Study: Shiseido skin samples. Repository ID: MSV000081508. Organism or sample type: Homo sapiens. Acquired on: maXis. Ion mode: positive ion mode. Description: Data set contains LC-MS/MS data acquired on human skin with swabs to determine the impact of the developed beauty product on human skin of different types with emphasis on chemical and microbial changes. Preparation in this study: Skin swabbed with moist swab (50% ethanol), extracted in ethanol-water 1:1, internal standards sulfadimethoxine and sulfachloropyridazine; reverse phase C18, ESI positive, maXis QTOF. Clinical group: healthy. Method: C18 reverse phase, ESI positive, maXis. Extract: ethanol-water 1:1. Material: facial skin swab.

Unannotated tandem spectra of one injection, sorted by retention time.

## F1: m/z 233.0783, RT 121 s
233.0795[100]
163.0346[13]
196.1151[10]
222.1463[9]
192.0415[8]
151.0383[7]
198.0069[7]
174.0276[6]
201.9196[6]

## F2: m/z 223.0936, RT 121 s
223.0942[100]
174.0417[12]
205.0374[10]
198.0154[9]
205.0835[9]
198.9121[9]
205.1227[9]
195.9103[6]
206.9735[2]

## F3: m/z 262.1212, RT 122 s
146.9945[100]
139.0374[75]
181.0502[66]
183.0243[64]
179.0568[59]
211.9498[58]
125.0614[56]
201.0647[55]
161.0273[52]
241.0789[49]
156.0308[41]
245.0448[40]
245.1151[38]
233.0812[37]
207.0480[35]
192.0444[31]
247.1319[22]
159.0100[14]

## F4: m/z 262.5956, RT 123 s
251.0898[100]
179.0997[95]
116.0711[85]
242.0799[76]
139.0390[72]
208.0264[71]
89.0572[68]
228.0729[67]
210.0529[64]
220.9710[63]
211.0670[61]
181.0968[59]
207.0224[55]
104.0565[50]
171.1212[50]
208.9951[36]
123.0452[15]
200.0598[15]

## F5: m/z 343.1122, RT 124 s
343.1158[100]
139.0390[45]
175.1486[39]
163.1139[39]
211.0691[36]
330.0540[35]
330.7579[29]
309.2058[28]
264.0755[28]
277.0498[27]
314.9936[25]
249.0859[25]
279.2368[24]
228.1289[23]
329.1684[22]
171.1096[21]
297.1284[20]
255.0784[20]

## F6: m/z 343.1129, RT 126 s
343.1087[100]
163.0729[34]
309.1182[28]
215.0464[24]
341.1009[24]
222.0628[23]
341.1837[21]
317.0967[20]
164.0757[20]
335.2041[19]
323.1127[17]
200.1403[16]
325.0503[16]
211.0721[15]
181.0490[14]
291.0864[12]
208.0755[8]
208.2296[8]

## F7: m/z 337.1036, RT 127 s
337.1026[100]
232.8912[30]
279.1296[18]
306.0623[18]
321.0685[18]
117.0978[18]
196.9191[18]
309.1233[17]
232.1192[16]
259.0694[16]
291.0397[15]
170.0567[15]
328.9235[14]
329.1972[13]
225.1055[13]
318.9338[13]
139.0371[12]
254.9027[12]

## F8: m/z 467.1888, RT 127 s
467.1830[100]
443.5093[38]
464.8709[34]
300.2021[32]
309.8624[27]
233.0751[27]
297.1415[27]
368.8747[27]
462.8964[25]
201.0886[23]
263.0751[23]
386.8165[23]
410.8373[22]
354.9837[21]
369.1112[21]
286.9891[21]
370.8897[20]
414.8379[20]

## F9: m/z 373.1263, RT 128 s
373.1258[100]
324.1307[20]
371.2339[19]
326.1768[18]
165.0500[17]
319.9590[15]
273.1205[13]
341.1329[12]
367.2035[11]
324.6598[10]
345.0574[9]
313.1962[8]
173.0550[3]

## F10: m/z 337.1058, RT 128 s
337.1092[100]
277.0846[19]
335.1331[19]
307.9172[17]
177.0634[16]
153.0616[16]
84.0797[15]
317.9244[14]
317.1250[13]
274.8938[12]
335.1674[12]
296.8656[11]
89.0633[11]
300.9700[10]
285.0127[10]
326.9177[9]
335.3260[9]
231.8857[8]

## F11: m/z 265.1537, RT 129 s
265.1546[100]
166.0856[19]
225.0659[15]
227.0945[11]
200.0624[10]
243.0183[9]
153.0569[9]
220.1536[9]
188.9733[8]
244.0241[7]
241.0845[6]
263.0628[6]
212.0325[5]

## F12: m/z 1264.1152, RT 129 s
943.9912[100]
343.1126[50]
945.0022[14]
434.4596[6]
674.9576[4]
344.1188[4]
696.6887[4]
924.6443[4]
984.8341[4]
949.5853[4]
1168.4926[3]
944.9054[3]
1104.7277[3]
701.6964[2]
1163.0319[2]

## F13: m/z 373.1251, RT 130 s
373.1290[100]
321.8889[15]
191.1108[14]
199.1810[12]
341.1069[11]
86.0955[11]
156.0776[11]
371.2478[10]
371.1185[9]
371.1933[9]
355.2209[8]
302.8534[8]
306.8890[8]
284.0586[8]
167.0686[7]
357.2133[7]
230.9958[7]
357.0921[7]

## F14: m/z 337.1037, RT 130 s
337.1044[100]
335.2222[17]
250.0950[12]
303.1341[11]
312.9568[10]
305.0434[9]
243.1306[8]
274.9855[8]
290.8911[8]
277.0952[8]
137.0563[8]
333.0948[8]
310.9289[7]
250.9435[7]
335.1115[7]
318.1259[6]
299.2513[5]
302.8785[5]

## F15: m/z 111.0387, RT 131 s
97.0284[100]
88.0207[100]
87.0041[59]
79.0172[50]
109.0360[49]
96.0100[43]
99.0145[38]
89.0219[30]
74.9772[27]
101.8740[15]
84.0815[5]

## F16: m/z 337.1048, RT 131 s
337.1047[100]
193.1614[10]
91.0535[7]
320.2841[7]
166.0520[7]
181.0850[6]
335.2306[5]
273.1180[4]
315.0344[4]
276.9152[3]
280.7556[2]
284.2911[2]

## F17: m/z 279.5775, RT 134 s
268.0693[100]
185.0796[34]
237.0281[21]
219.0157[19]
259.0657[16]
277.0757[13]
223.0512[13]
269.0740[12]
213.8834[10]
252.0684[10]
261.0217[9]
217.0596[9]
232.0579[9]
260.9456[9]
245.0489[8]
272.9374[8]
273.1431[7]
186.1180[7]

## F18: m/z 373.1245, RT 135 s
373.1281[100]
281.8348[19]
359.9426[19]
370.3840[14]
188.9108[14]
318.0759[11]
167.0672[11]
214.0500[11]
213.1108[9]
356.9012[9]
353.2901[9]
171.0244[9]
325.1018[8]
173.0539[7]
101.0626[7]
354.9609[6]
371.1674[2]

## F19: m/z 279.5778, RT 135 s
268.0713[100]
277.0750[72]
185.0787[43]
251.0748[21]
148.0063[19]
99.1178[19]
199.2093[19]
129.0218[18]
274.0228[17]
191.0777[17]
251.0262[17]
243.0178[17]
194.9605[17]
270.0755[16]
185.1027[16]
164.9697[16]
176.1216[16]
189.0070[15]

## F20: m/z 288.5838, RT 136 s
268.0693[100]
176.0267[47]
185.0759[46]
277.0752[43]
186.0355[42]
274.0566[36]
177.0073[33]
211.0565[32]
223.0521[31]
167.0680[31]
259.1921[31]
261.7100[30]
109.0328[30]
173.1175[30]
204.0272[28]
139.0414[28]
229.0713[26]
278.8362[26]

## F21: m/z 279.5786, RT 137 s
185.0793[100]
268.0703[64]
277.0783[32]
170.0552[24]
272.0175[21]
124.9962[20]
167.0685[17]
259.0679[16]
187.0415[16]
153.0081[15]
154.0586[13]
192.9891[13]
227.0866[13]
261.1018[13]
269.0772[12]
185.0185[12]
201.0031[12]
169.0500[12]

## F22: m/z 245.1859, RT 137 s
245.1830[100]
86.0947[53]
187.0623[21]
199.1861[18]
242.9363[18]
133.1044[15]
211.1393[6]
188.0674[5]

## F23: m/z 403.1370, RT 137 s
403.1406[100]
272.0349[14]
275.1587[13]
276.1113[11]
154.0574[10]
235.0337[9]
163.0321[9]
195.0066[9]
300.2125[9]
241.1185[8]
354.8931[7]
123.0426[7]
313.1993[7]
120.0867[7]
312.2249[7]
137.0588[7]
365.0977[7]
235.0721[7]

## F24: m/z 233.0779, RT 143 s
188.8999[100]
214.1254[99]
190.9604[94]
203.9329[88]
222.0881[78]
116.9649[74]
199.1007[69]
187.1108[66]
205.9776[60]
213.0455[47]
190.0920[39]
213.0764[39]

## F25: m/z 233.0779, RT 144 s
233.0791[100]
211.9570[18]
195.8966[17]
222.0847[14]
223.0524[13]
217.7714[11]
181.0446[11]
95.0469[8]
227.9665[8]
137.1324[8]

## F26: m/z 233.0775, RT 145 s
233.0784[100]
152.1125[6]
231.0923[6]
217.0064[5]
207.1353[5]
189.1254[5]
222.0866[5]
158.9958[4]
161.1315[4]
198.9249[4]
122.0638[4]
146.0997[4]
219.0164[3]

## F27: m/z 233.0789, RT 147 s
233.0799[100]
158.0116[18]
222.0977[15]
201.1407[14]
198.9224[14]
123.0042[14]
213.9203[12]
193.0830[11]
102.9656[11]
223.0446[11]
207.0243[11]
191.0940[11]
211.0756[9]
158.9972[8]

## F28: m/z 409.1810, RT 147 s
268.0853[100]
409.1818[97]
106.0281[49]
357.1306[44]
250.0744[42]
157.0787[39]
251.0759[39]
391.2192[38]
309.0993[37]
250.1021[37]
388.9207[37]
264.9687[35]
380.8749[32]
265.1085[30]
387.3904[29]
295.1219[28]
328.1855[28]
350.8770[27]

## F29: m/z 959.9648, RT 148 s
959.9641[100]
189.1195[13]
940.9795[11]
848.5007[11]
610.7280[10]
320.1294[10]
835.3214[10]
675.9850[10]
485.1049[9]
299.1389[9]
185.0951[8]
424.9939[8]
402.0151[8]
958.0052[8]
572.2267[7]
501.5393[6]
836.0580[5]
750.2601[5]

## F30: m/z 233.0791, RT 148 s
233.0789[100]
184.0611[14]
159.0328[12]
231.0905[11]
215.1679[10]
205.0313[10]
117.0564[9]
229.9968[8]
176.0561[2]

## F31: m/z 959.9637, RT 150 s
959.9617[100]
840.5211[12]
409.0311[10]
950.0103[10]
782.3261[10]
468.8479[9]
903.0574[8]
302.1479[8]
925.0145[8]
676.1246[7]
708.2595[7]
305.1364[7]
882.0815[7]
234.2223[6]
800.9585[6]
859.1166[6]
635.7744[5]
339.1245[5]

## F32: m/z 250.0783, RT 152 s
250.0776[100]
184.0584[53]
237.0311[34]
219.0199[33]
202.0705[26]
115.0388[22]
195.0239[19]
231.0198[17]
175.0747[16]
193.0643[16]
112.9905[15]
133.0498[15]
98.9759[14]
108.9565[14]
145.0971[14]
116.9861[13]
137.0253[13]
241.0706[13]

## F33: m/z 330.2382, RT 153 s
149.0957[100]
199.1431[94]
312.9246[72]
107.0488[72]
330.2342[57]
185.0998[49]
215.1091[42]
103.0395[38]
161.0649[38]
269.1297[37]
186.1028[37]
171.0401[36]
233.0835[36]
257.1241[36]
173.0592[34]
149.0579[33]
203.0649[32]
283.0859[29]

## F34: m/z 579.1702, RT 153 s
579.1729[100]
409.0853[28]
319.0630[19]
414.1706[15]
315.8977[13]
245.0453[12]
301.0456[12]
512.5892[12]
237.0721[11]
184.0525[11]
118.0825[10]
455.1498[10]
393.0735[10]
259.0652[10]
577.1193[10]
289.0626[10]
363.1910[10]
330.0883[10]

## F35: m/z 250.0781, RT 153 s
250.0789[100]
193.0608[30]
107.0492[13]
201.0066[12]
184.0598[10]
237.0304[9]
202.0682[7]
115.0384[7]
98.9745[7]
133.0512[6]
97.0303[6]
221.0410[5]
219.0196[5]
189.0033[4]
241.0800[4]
116.0438[4]
172.0383[3]
238.0322[3]

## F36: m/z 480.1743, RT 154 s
480.1766[100]
115.0395[19]
133.0520[15]
367.1048[14]
250.0792[12]
414.6573[11]
184.0559[10]
185.0609[10]
291.0407[9]
150.0779[9]
329.1635[9]
193.0607[9]
215.1021[8]
295.1012[8]
233.1118[7]
263.1317[7]
414.1523[7]
295.1432[7]

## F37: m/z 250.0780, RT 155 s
250.0766[100]
107.0486[25]
221.0512[23]
193.0592[20]
184.0601[13]
202.0647[11]
115.0408[10]
237.0298[9]
85.0297[9]
242.0908[8]
97.0289[8]
133.0485[8]
201.0128[8]
155.0833[6]
87.0465[6]
241.0698[6]
146.0236[6]
163.0498[6]

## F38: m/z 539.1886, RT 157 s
539.1917[100]
486.3110[19]
498.4886[18]
522.3582[16]
518.8156[16]
439.9367[15]
321.9596[14]
304.1283[14]
274.9115[14]
207.0985[14]
183.2078[13]
347.1644[13]
318.0558[13]
477.9710[13]
153.0575[12]
158.0915[11]
507.5049[11]
382.8806[11]

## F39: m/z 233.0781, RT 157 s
233.0805[100]
214.9630[20]
175.0402[13]
189.0669[12]
177.0293[10]
216.9792[9]

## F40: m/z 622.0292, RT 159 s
622.0300[100]
477.9966[18]
337.1046[16]
413.2576[14]
620.3220[12]
581.4182[10]
607.9347[10]
228.9068[10]
447.9956[9]
355.8312[9]
239.1508[8]
351.9485[8]
393.9688[8]
521.7617[8]
558.0101[8]
169.0486[8]
365.9702[8]
225.9337[7]

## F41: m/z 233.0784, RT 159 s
233.0784[100]
134.0110[9]
216.9438[7]
188.9906[7]
206.0354[7]
199.0252[6]
145.0193[6]
145.9622[5]
209.9577[4]
225.0683[4]
217.0993[3]

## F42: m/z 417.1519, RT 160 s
233.0811[100]
207.0640[40]
170.0613[38]
149.0669[29]
144.0688[24]
129.0114[24]
142.0886[23]
318.0744[22]
246.1012[22]
185.0959[21]
210.0795[20]
225.0677[20]
400.0953[19]
298.0793[19]
231.1674[18]
401.1540[18]
270.1570[18]
101.0567[17]

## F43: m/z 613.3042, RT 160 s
613.3069[100]
550.7200[7]
174.0681[7]
250.1233[6]
444.0770[5]
567.3125[5]
533.2404[5]
489.3096[4]
267.1535[4]
325.2703[4]
472.0108[4]
252.1070[4]
461.6694[4]
179.0679[4]
388.1054[4]
561.0690[4]
421.1808[4]
608.2902[4]

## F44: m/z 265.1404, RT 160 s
265.1392[100]
207.0954[37]
207.0634[31]
86.0935[23]
193.0882[19]
205.0716[17]
109.0464[16]
202.9982[16]
102.0919[16]
208.1039[15]
221.1536[15]
195.0511[14]
249.1452[14]
237.1497[13]
260.0566[13]
241.0379[13]
247.9409[10]
224.9949[9]

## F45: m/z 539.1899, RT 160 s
539.1861[100]
482.8736[31]
497.2308[27]
451.1874[18]
337.2097[17]
537.2599[16]
255.0718[16]
306.1332[15]
182.0544[15]
151.0235[14]
219.0991[14]
265.1659[14]
277.1111[14]
507.4925[13]
425.0984[12]
374.1536[12]
273.8876[12]
313.0938[12]

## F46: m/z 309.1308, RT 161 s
309.1320[100]
234.0817[26]
266.0742[24]
190.0460[20]
263.1216[16]
267.1513[15]
155.1087[15]
219.0693[14]
147.1132[13]
123.1161[13]
153.0897[13]
224.1035[12]
83.0480[12]
229.1081[12]
202.0931[11]
120.0883[11]
178.9199[11]
237.0343[10]

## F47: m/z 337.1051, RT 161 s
337.1021[100]
202.0680[7]
334.1037[7]
227.1389[6]
293.1726[6]
268.1052[6]
277.0954[6]
231.9794[6]
335.1789[6]
321.1046[6]
187.0592[5]
279.0355[5]
195.0987[5]
335.1484[5]
259.0639[5]
329.1963[5]
182.0568[4]
175.1289[4]

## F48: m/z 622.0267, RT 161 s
622.0290[100]
281.1378[15]
337.1077[12]
277.1051[11]
483.1526[9]
243.9362[9]
393.2240[9]
301.0980[9]
367.1177[9]
477.9959[8]
558.0071[8]
229.9339[8]
331.9643[8]
309.9453[8]
299.0686[8]
248.9238[8]
316.1027[7]
448.0797[7]

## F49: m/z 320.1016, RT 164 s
110.9802[100]
249.1117[99]
205.0993[94]
318.1814[89]
311.1000[69]
219.0809[68]
239.9395[65]
170.9963[64]
308.0605[63]
144.0813[59]
174.0684[58]
269.0767[58]
279.0538[57]
282.1239[55]
141.0979[53]
109.0997[52]
241.0794[51]
212.0196[48]

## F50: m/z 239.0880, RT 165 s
239.0885[100]
199.0675[8]
109.0637[8]
93.0697[7]
105.0340[7]
220.1081[7]
223.1188[6]

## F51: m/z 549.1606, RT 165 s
549.1591[100]
546.1965[21]
267.1541[16]
337.1811[10]
330.3747[10]
493.7993[9]
547.1935[9]
428.2204[8]
365.0985[8]
424.2103[8]
454.1083[8]
171.0724[7]
182.0468[7]
266.8503[7]
457.1349[7]
351.1030[7]
358.8959[7]
529.2596[7]

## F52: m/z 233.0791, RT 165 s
233.0791[100]
170.0475[13]
101.0611[9]
208.9330[9]
158.0879[9]
217.1126[7]
215.0566[7]
211.0648[6]
220.1700[5]
171.0547[4]

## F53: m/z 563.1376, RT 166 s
563.1380[100]
365.0845[38]
359.1654[35]
314.9407[29]
356.3502[28]
498.5108[27]
561.1474[27]
544.0082[26]
442.9569[26]
433.1802[26]
336.9709[25]
484.1415[25]
320.0800[24]
413.1732[24]
189.0660[23]
323.9591[23]
222.0482[22]
362.1302[22]

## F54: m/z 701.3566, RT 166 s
701.3573[100]
699.4054[9]
534.7679[3]
596.9739[3]
303.1565[3]
633.0517[3]
499.9942[3]
512.8988[3]
699.1871[2]
628.2008[2]
677.1736[2]
485.0762[2]
466.4305[2]
227.0144[2]
415.2851[2]
697.6484[2]
377.1479[2]
460.3352[2]

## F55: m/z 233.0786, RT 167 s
233.0783[100]
216.9393[33]
138.9926[22]
212.0600[22]
197.1109[21]
191.1137[20]
200.1333[15]
207.1097[15]
217.1002[14]
196.9884[13]

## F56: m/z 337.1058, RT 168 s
337.1067[100]
146.0986[12]
312.0798[12]
275.1551[12]
184.0116[11]
313.2088[10]
181.0451[10]
171.1094[8]
150.1329[8]
213.1207[8]
197.0858[7]
318.0909[7]
206.0502[7]
175.0799[7]
335.1475[6]
294.0974[6]
200.1032[6]
282.7858[4]

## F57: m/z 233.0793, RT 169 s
233.0785[100]
165.8937[25]
197.0101[20]
214.1111[18]
207.0251[17]
134.0920[15]
210.9486[14]
213.9282[14]
199.8690[5]
221.7977[2]

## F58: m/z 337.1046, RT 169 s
337.1061[100]
321.6734[17]
316.0576[14]
298.0995[13]
330.1263[12]
335.1426[11]
278.1332[11]
142.1619[11]
313.1170[10]
181.0771[10]
275.0636[10]
219.1087[10]
249.1117[9]
335.2211[9]
282.9278[9]
231.0949[8]
166.1377[8]
256.0172[8]

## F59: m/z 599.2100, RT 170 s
599.2089[100]
205.0442[22]
597.1877[12]
289.1672[12]
513.9435[9]
182.0734[9]
217.1212[9]
354.2046[9]
448.4830[9]
171.1134[9]
189.0679[8]
329.0758[8]
454.1210[8]
464.4427[8]
499.1522[7]
271.0904[7]
424.1057[7]
483.4539[7]

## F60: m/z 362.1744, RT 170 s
167.0699[100]
176.0543[23]
157.0266[20]
302.1828[19]
313.1087[19]
168.0744[17]
125.0736[17]
295.9338[17]
198.1175[16]
197.0615[16]
345.1391[16]
151.0964[15]
284.0980[15]
301.1027[15]
153.0588[15]
360.2580[15]
266.8637[15]
306.9725[14]
